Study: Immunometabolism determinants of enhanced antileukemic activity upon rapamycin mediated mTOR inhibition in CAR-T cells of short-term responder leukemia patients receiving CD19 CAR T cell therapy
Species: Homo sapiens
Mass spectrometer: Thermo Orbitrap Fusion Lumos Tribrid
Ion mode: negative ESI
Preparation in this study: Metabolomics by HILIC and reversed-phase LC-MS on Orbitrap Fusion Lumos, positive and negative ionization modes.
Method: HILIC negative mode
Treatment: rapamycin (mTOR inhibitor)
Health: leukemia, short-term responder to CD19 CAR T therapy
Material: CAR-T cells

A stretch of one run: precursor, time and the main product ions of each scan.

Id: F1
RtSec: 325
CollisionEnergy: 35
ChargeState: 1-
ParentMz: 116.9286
peak_mz: [40.9939,41.0584,53.0785,59.0136,71.0499,71.0796,100.9257]
RelativeIntensity: [1,1,1,12,2,1,100]

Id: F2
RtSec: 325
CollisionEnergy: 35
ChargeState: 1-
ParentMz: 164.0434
peak_mz: [40.0040,41.9171,41.9982,42.0030,42.9994,54.0389,59.0135,92.0584,108.0453,119.9514,158.1979]
RelativeIntensity: [2,2,11,7,4,2,4,100,2,2,2]

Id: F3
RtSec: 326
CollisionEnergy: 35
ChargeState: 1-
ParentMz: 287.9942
peak_mz: [59.0136,143.9517,203.9727,227.9728]
RelativeIntensity: [100,4,4,2]

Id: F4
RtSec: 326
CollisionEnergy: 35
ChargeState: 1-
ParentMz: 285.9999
peak_mz: [59.0136,141.9572,201.9783,225.9783]
RelativeIntensity: [100,5,4,2]

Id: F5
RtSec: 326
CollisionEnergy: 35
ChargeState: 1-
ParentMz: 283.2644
peak_mz: [59.0135,283.2635]
RelativeIntensity: [1,100]

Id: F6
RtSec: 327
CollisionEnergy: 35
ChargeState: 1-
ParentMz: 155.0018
peak_mz: [59.0136,76.9698]
RelativeIntensity: [100,1]

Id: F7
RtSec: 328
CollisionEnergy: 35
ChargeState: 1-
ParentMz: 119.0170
peak_mz: [59.0136]
RelativeIntensity: [100]

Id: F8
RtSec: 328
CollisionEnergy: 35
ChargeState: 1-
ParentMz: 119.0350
peak_mz: [59.0135]
RelativeIntensity: [100]

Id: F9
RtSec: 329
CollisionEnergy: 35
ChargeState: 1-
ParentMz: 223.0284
peak_mz: [42.9993,59.0135,59.9670,61.9881,74.9905,93.0011,96.9600,97.9055,100.9333,118.0503,123.9017,125.8996,149.0092,150.9882,157.0622,169.9981,206.9969,223.0280]
RelativeIntensity: [5,23,8,4,100,55,2,2,6,2,10,8,40,4,2,2,5,76]

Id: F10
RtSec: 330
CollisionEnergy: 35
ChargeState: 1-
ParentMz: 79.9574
peak_mz: [43.5520,44.5142,45.8264,46.7230,48.7746,54.9732,55.7008,58.6214,61.5320,79.9571]
RelativeIntensity: [5,5,5,5,5,5,5,5,5,100]

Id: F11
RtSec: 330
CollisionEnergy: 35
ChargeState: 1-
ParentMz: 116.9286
peak_mz: [59.0136,99.9255,116.9282]
RelativeIntensity: [2,100,56]

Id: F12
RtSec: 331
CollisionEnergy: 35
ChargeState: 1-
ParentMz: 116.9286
peak_mz: [45.9104,59.0136,60.0042,62.9943,71.0500,100.9256,108.9878]
RelativeIntensity: [1,12,1,1,2,100,1]
